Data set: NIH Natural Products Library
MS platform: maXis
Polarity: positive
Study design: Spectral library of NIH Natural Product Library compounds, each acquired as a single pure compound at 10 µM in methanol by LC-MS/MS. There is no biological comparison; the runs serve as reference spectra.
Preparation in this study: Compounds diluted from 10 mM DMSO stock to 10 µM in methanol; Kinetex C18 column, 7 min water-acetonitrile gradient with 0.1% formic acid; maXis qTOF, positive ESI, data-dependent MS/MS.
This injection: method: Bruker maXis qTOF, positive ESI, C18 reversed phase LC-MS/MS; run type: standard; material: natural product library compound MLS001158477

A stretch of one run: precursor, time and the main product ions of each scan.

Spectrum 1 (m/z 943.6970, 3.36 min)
175.027 (571), 176.066 (999), 323.114 (999), 424.980 (838), 451.108 (964), 461.806 (625), 475.833 (999), 574.572 (838), 592.631 (589), 643.904 (607), 663.843 (856), 697.982 (607), 743.034 (696), 902.015 (625)

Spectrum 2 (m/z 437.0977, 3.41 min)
148.964 (888), 151.004 (388), 237.941 (722), 245.098 (611), 245.129 (999), 277.008 (851), 317.007 (425), 325.077 (962), 340.653 (685), 342.972 (685), 356.147 (740), 416.968 (481), 420.381 (759), 432.372 (388)

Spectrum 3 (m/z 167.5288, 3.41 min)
106.074 (642), 114.035 (757), 122.051 (671), 125.041 (757), 128.048 (628), 132.027 (742), 135.037 (628), 138.056 (785), 140.051 (728), 141.042 (671), 145.062 (657), 152.046 (771), 160.047 (814), 163.062 (999)

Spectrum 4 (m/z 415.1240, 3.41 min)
103.019 (298), 135.941 (306), 140.966 (298), 149.042 (306), 163.084 (427), 190.934 (306), 195.151 (403), 199.060 (330), 217.097 (298), 230.086 (596), 233.107 (999), 239.118 (338), 290.167 (910), 334.146 (298)

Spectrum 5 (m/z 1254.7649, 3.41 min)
128.019 (177), 205.081 (271), 209.952 (205), 242.850 (201), 254.894 (173), 283.703 (182), 290.163 (490), 291.160 (215), 330.847 (163), 334.156 (999), 335.157 (504), 672.666 (210), 803.942 (149), 805.048 (168)

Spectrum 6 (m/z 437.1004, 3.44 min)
133.101 (961), 139.075 (692), 151.072 (711), 201.056 (999), 275.824 (750), 291.164 (750), 315.390 (999), 316.936 (961), 339.299 (730), 356.129 (653), 356.163 (884), 376.167 (980), 385.082 (999), 419.206 (807)

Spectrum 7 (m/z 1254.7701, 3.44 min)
127.978 (51), 161.016 (50), 212.187 (47), 233.113 (148), 290.164 (330), 291.168 (103), 292.173 (48), 322.245 (49), 334.153 (999), 335.156 (201), 336.158 (81), 378.119 (53), 1048.160 (50), 1076.938 (50)

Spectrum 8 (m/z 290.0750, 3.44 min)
130.051 (420), 140.112 (495), 140.961 (453), 155.064 (378), 163.051 (428), 172.077 (512), 176.078 (369), 191.058 (369), 205.077 (856), 205.980 (353), 219.105 (487), 231.056 (336), 233.109 (999), 288.142 (353)

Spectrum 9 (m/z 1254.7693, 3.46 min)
221.874 (58), 233.112 (66), 249.263 (73), 261.063 (56), 265.118 (81), 288.136 (66), 290.166 (306), 291.167 (118), 334.156 (999), 335.159 (248), 336.170 (85), 832.859 (83), 897.197 (54), 922.150 (75)

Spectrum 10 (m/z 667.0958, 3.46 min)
194.057 (73), 203.911 (79), 256.042 (90), 288.102 (79), 315.016 (69), 316.143 (534), 317.150 (386), 320.115 (83), 334.157 (999), 335.151 (323), 336.153 (129), 356.133 (83), 370.759 (123), 400.982 (77)

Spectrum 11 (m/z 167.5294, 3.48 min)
107.028 (824), 108.033 (947), 116.032 (958), 125.045 (608), 128.052 (752), 129.054 (608), 132.024 (947), 135.046 (979), 136.053 (999), 147.046 (566), 148.055 (834), 154.072 (608), 161.029 (566), 165.039 (598)

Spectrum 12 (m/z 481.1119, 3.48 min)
132.968 (491), 151.004 (999), 155.965 (648), 233.106 (613), 237.094 (648), 261.112 (806), 282.047 (561), 287.879 (596), 288.109 (736), 288.886 (613), 317.167 (719), 358.838 (543), 431.029 (666), 441.822 (894)

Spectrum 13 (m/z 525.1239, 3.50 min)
156.949 (712), 169.889 (666), 175.987 (802), 250.912 (636), 256.081 (681), 271.967 (545), 272.903 (727), 292.868 (651), 375.029 (772), 379.091 (560), 382.154 (696), 394.979 (590), 463.103 (651), 509.930 (999)

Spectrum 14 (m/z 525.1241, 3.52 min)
155.069 (899), 175.987 (999), 179.996 (639), 197.888 (859), 209.050 (779), 247.923 (679), 251.941 (859), 286.860 (679), 293.808 (679), 368.922 (799), 375.279 (899), 395.893 (699), 455.187 (799), 483.587 (720)

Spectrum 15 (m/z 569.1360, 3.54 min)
120.088 (773), 162.947 (612), 244.102 (628), 271.098 (725), 274.161 (596), 310.184 (999), 318.977 (677), 329.242 (612), 340.881 (838), 378.986 (612), 389.920 (644), 480.096 (757), 494.091 (870), 546.057 (644)

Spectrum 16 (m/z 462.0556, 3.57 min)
130.993 (599), 136.075 (500), 150.086 (666), 164.018 (583), 189.091 (999), 221.003 (883), 264.901 (783), 301.130 (516), 312.143 (866), 324.815 (850), 350.301 (516), 352.398 (883), 394.184 (516), 407.103 (550)

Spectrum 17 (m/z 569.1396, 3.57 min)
150.943 (749), 195.096 (557), 228.179 (672), 252.890 (691), 252.985 (615), 344.212 (711), 357.050 (442), 357.159 (999), 408.872 (480), 412.922 (442), 466.454 (595), 513.893 (634), 525.289 (691), 566.495 (307)

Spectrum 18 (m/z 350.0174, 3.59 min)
128.060 (714), 134.986 (659), 157.073 (560), 203.051 (538), 220.038 (571), 221.051 (692), 222.052 (472), 223.091 (571), 235.053 (615), 249.077 (999), 250.085 (549), 267.017 (516), 296.157 (472), 300.885 (593)

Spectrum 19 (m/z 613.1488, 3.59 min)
135.000 (732), 182.932 (699), 269.975 (816), 338.951 (716), 342.103 (599), 362.952 (599), 380.735 (999), 393.825 (866), 412.833 (849), 458.983 (866), 460.225 (566), 460.793 (666), 525.539 (949), 610.314 (683)

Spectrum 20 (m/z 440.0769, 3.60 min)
109.086 (320), 133.051 (264), 146.061 (280), 151.077 (999), 152.088 (456), 155.054 (424), 173.011 (288), 187.052 (416), 191.116 (256), 245.128 (424), 273.107 (288), 273.143 (464), 314.977 (304), 437.229 (336)

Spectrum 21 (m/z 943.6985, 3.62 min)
107.964 (683), 254.154 (616), 381.108 (716), 384.945 (749), 386.978 (832), 451.484 (999), 566.301 (699), 628.682 (483), 678.813 (666), 701.667 (549), 727.878 (566), 731.819 (483), 753.169 (832), 764.870 (649)

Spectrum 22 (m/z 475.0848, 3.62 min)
188.213 (382), 259.086 (478), 260.096 (417), 270.080 (330), 289.082 (443), 303.113 (999), 304.111 (348), 331.113 (460), 349.132 (426), 350.119 (330), 388.162 (756), 389.159 (365), 434.183 (452), 472.781 (339)

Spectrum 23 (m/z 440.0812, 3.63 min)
116.981 (446), 124.146 (388), 151.075 (999), 152.075 (363), 191.122 (363), 215.975 (289), 224.019 (355), 245.126 (520), 264.088 (347), 268.858 (512), 278.036 (297), 317.940 (305), 325.942 (471), 337.078 (297)

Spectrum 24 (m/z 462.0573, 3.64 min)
134.093 (767), 156.949 (784), 182.088 (820), 188.058 (589), 194.016 (927), 218.854 (749), 239.901 (999), 279.113 (695), 295.103 (606), 328.113 (874), 336.818 (660), 416.826 (624), 448.954 (606), 459.367 (713)

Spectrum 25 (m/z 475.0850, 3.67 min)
161.894 (367), 178.129 (333), 239.229 (495), 272.096 (359), 303.111 (999), 321.124 (282), 331.099 (384), 343.071 (341), 349.110 (282), 350.123 (393), 354.077 (401), 388.165 (931), 389.170 (401), 472.261 (341)

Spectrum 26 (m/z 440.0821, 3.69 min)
107.048 (235), 108.051 (247), 148.074 (247), 151.075 (999), 191.118 (409), 201.062 (265), 217.801 (217), 245.126 (265), 253.900 (277), 273.118 (722), 273.138 (620), 274.147 (241), 299.895 (337), 301.020 (295)

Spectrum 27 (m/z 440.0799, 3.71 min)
107.051 (166), 121.857 (89), 127.082 (101), 135.047 (86), 146.059 (88), 151.075 (999), 152.075 (89), 160.076 (81), 245.126 (335), 255.911 (81), 273.001 (98), 273.123 (591), 274.151 (77), 343.023 (89)

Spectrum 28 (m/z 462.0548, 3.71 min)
144.002 (999), 200.092 (548), 209.162 (999), 213.095 (881), 252.912 (666), 269.125 (842), 303.830 (607), 311.886 (705), 406.159 (588), 411.685 (627), 419.153 (627), 437.149 (744), 446.173 (960), 447.180 (862)

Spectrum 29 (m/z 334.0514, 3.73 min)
156.072 (205), 159.060 (205), 161.064 (221), 176.073 (260), 177.077 (209), 204.067 (252), 205.079 (848), 216.119 (205), 219.090 (275), 220.090 (201), 227.107 (314), 233.108 (999), 235.125 (205), 290.167 (728)

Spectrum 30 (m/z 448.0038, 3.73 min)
262.095 (588), 269.097 (635), 298.063 (673), 309.123 (821), 310.133 (883), 311.130 (550), 339.144 (619), 343.131 (635), 367.153 (844), 368.161 (999), 389.104 (681), 391.117 (921), 398.143 (673), 417.103 (728)

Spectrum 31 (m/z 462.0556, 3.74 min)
149.010 (452), 174.065 (999), 176.999 (655), 213.107 (702), 223.876 (515), 295.099 (733), 312.132 (500), 318.000 (546), 350.879 (640), 381.007 (671), 393.974 (500), 406.131 (562), 445.171 (671), 446.162 (609)

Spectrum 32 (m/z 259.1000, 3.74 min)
104.097 (303), 117.061 (251), 118.063 (284), 130.062 (999), 131.075 (367), 143.077 (432), 146.060 (638), 158.089 (316), 174.091 (419), 199.122 (329), 201.104 (774), 213.153 (258), 214.147 (554), 215.161 (309)

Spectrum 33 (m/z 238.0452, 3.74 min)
100.079 (602), 102.093 (999), 111.134 (634), 128.107 (745), 129.073 (904), 134.956 (507), 144.081 (507), 167.065 (507), 187.984 (650), 189.077 (602), 197.005 (872), 208.113 (936), 224.135 (539), 232.095 (729)

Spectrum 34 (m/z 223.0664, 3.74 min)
101.945 (773), 144.818 (471), 168.054 (659), 193.083 (565), 194.096 (999), 205.072 (867), 208.116 (867)

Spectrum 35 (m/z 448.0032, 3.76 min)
205.075 (693), 218.081 (854), 234.107 (596), 293.108 (572), 295.109 (580), 309.122 (685), 310.135 (580), 311.139 (910), 313.160 (524), 366.150 (838), 367.150 (717), 391.111 (991), 398.136 (951), 417.094 (999)

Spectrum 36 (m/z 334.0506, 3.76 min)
176.005 (255), 184.064 (280), 185.054 (260), 192.077 (345), 205.079 (724), 206.077 (390), 212.086 (290), 219.104 (300), 227.104 (245), 233.107 (999), 234.109 (330), 238.119 (250), 290.165 (350), 316.147 (475)

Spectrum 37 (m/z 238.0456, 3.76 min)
100.075 (999), 128.108 (736), 149.940 (109), 156.167 (445), 173.178 (372), 176.933 (300), 176.968 (154), 199.890 (127), 229.076 (145), 230.192 (91), 234.076 (381)

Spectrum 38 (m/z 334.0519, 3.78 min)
164.809 (170), 175.786 (200), 176.056 (154), 184.067 (200), 205.077 (200), 212.088 (204), 219.092 (254), 226.948 (167), 233.108 (999), 240.107 (164), 249.886 (170), 261.135 (177), 290.159 (481), 316.147 (448)

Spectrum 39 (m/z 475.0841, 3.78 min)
128.111 (296), 272.095 (367), 289.082 (296), 303.112 (414), 304.118 (573), 321.124 (775), 331.104 (296), 342.854 (301), 350.117 (296), 360.130 (821), 388.005 (296), 388.164 (999), 389.174 (597), 472.264 (290)

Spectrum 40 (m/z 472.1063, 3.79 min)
128.114 (321), 136.034 (300), 272.097 (999), 273.102 (398), 284.143 (321), 295.113 (314), 303.107 (929), 303.685 (314), 321.124 (489), 349.114 (866), 380.103 (398), 388.160 (908), 389.139 (307), 389.174 (524)

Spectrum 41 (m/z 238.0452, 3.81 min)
100.075 (434), 101.079 (404), 102.087 (474), 104.956 (504), 119.072 (484), 127.151 (545), 128.109 (999), 152.921 (424), 180.175 (494), 182.913 (494), 190.061 (394), 216.081 (515), 225.816 (353), 229.081 (525)

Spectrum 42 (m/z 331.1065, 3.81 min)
108.088 (387), 109.028 (405), 152.862 (387), 174.049 (414), 176.087 (387), 183.072 (387), 207.089 (405), 215.096 (414), 215.903 (378), 227.117 (450), 233.110 (693), 248.971 (414), 264.043 (450), 290.167 (999)

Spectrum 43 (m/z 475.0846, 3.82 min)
259.084 (189), 272.096 (566), 288.088 (320), 303.115 (515), 304.117 (484), 321.122 (537), 331.107 (391), 332.114 (230), 349.122 (241), 360.135 (279), 361.140 (164), 388.166 (999), 389.163 (233), 390.175 (192)

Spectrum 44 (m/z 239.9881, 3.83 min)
100.075 (999), 102.094 (662), 128.109 (642), 130.106 (449), 145.133 (530), 157.096 (550), 162.914 (428), 167.070 (418), 182.951 (398), 189.017 (367), 206.892 (520), 217.080 (754), 229.082 (500), 231.087 (489)

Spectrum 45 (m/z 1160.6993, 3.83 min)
108.134 (186), 239.088 (373), 239.109 (325), 240.061 (999), 240.095 (229), 241.072 (272), 393.209 (186), 644.879 (196), 749.847 (229), 750.583 (215), 781.718 (177), 799.807 (186), 898.928 (210), 1011.831 (182)

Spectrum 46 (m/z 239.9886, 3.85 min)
100.078 (250), 102.091 (151), 109.042 (167), 120.941 (146), 121.989 (130), 128.106 (295), 144.038 (175), 158.058 (194), 172.956 (133), 205.089 (138), 206.086 (130), 229.075 (999), 230.079 (207), 232.071 (146)

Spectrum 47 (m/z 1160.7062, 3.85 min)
175.038 (218), 180.986 (154), 181.047 (190), 239.131 (182), 240.062 (999), 240.163 (170), 241.066 (251), 505.942 (218), 528.885 (154), 717.903 (174), 794.764 (166), 874.016 (154), 943.991 (158), 962.965 (154)

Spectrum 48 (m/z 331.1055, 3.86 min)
181.152 (365), 184.862 (408), 185.076 (556), 197.978 (382), 204.064 (469), 205.077 (999), 205.109 (434), 215.102 (382), 218.081 (356), 219.093 (356), 233.110 (469), 243.151 (374), 290.166 (599), 316.136 (452)

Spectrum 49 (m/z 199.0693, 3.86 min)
106.996 (463), 113.991 (400), 129.920 (53), 130.008 (484), 130.065 (294), 138.952 (999), 140.907 (379), 156.969 (526), 170.091 (473), 174.983 (526), 176.981 (347), 185.124 (431)

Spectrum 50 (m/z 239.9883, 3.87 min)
100.072 (711), 102.086 (762), 106.031 (398), 116.930 (381), 128.107 (999), 145.135 (745), 168.845 (390), 180.212 (517), 204.081 (610), 217.074 (406), 219.087 (406), 221.249 (559), 229.078 (559), 230.072 (525)

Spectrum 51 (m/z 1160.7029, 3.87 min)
135.000 (133), 235.055 (137), 239.118 (133), 240.062 (999), 241.068 (151), 254.071 (137), 579.990 (144), 637.108 (147), 734.907 (161), 751.319 (126), 900.748 (224), 905.604 (165), 910.715 (154), 967.776 (133)

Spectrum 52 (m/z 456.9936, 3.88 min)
187.106 (318), 189.041 (336), 230.923 (381), 240.060 (999), 241.061 (390), 241.203 (209), 243.040 (336), 246.974 (336), 261.028 (318), 271.914 (400), 276.916 (127), 310.917 (345), 315.107 (309), 341.080 (372)

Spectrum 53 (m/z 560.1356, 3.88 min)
133.085 (999), 198.914 (730), 256.880 (672), 262.954 (518), 269.171 (845), 270.950 (634), 339.222 (826), 395.936 (653), 419.157 (884), 461.994 (749), 477.140 (557), 497.219 (691), 500.201 (653), 557.803 (538)

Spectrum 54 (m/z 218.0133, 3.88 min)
118.066 (253), 130.066 (999), 131.075 (382), 158.063 (542), 194.232 (62)

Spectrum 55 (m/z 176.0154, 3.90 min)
103.058 (581), 117.059 (398), 120.923 (387), 122.000 (306), 128.946 (479), 130.075 (999), 147.008 (387), 154.995 (306), 156.013 (510), 156.966 (632)

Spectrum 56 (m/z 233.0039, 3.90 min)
116.932 (442), 118.918 (403), 143.041 (384), 158.927 (557), 162.021 (451), 193.857 (48), 194.904 (365), 201.051 (413), 217.036 (999)

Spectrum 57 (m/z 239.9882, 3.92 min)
100.076 (727), 102.091 (280), 128.108 (587), 136.917 (140), 190.062 (130), 204.079 (157), 205.078 (274), 214.070 (186), 216.068 (144), 217.076 (144), 229.076 (999), 231.085 (182), 232.086 (136), 235.733 (124)

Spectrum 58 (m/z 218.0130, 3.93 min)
95.001 (128), 103.058 (102), 115.033 (120), 117.052 (139), 118.069 (363), 122.002 (112), 129.053 (125), 130.031 (166), 130.066 (999), 130.108 (104), 131.065 (200), 158.061 (259), 176.070 (128), 178.996 (112)

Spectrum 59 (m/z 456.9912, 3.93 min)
103.030 (144), 112.995 (220), 173.097 (200), 189.929 (228), 217.094 (180), 218.766 (160), 224.216 (196), 240.061 (999), 240.762 (200), 242.074 (148), 243.080 (196), 291.069 (188), 317.075 (140), 341.231 (144)

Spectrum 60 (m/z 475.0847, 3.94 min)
259.083 (123), 272.096 (537), 288.088 (204), 303.112 (861), 304.119 (149), 321.121 (691), 322.123 (114), 331.109 (240), 332.113 (93), 349.119 (274), 350.121 (108), 360.133 (284), 388.165 (999), 389.164 (187)
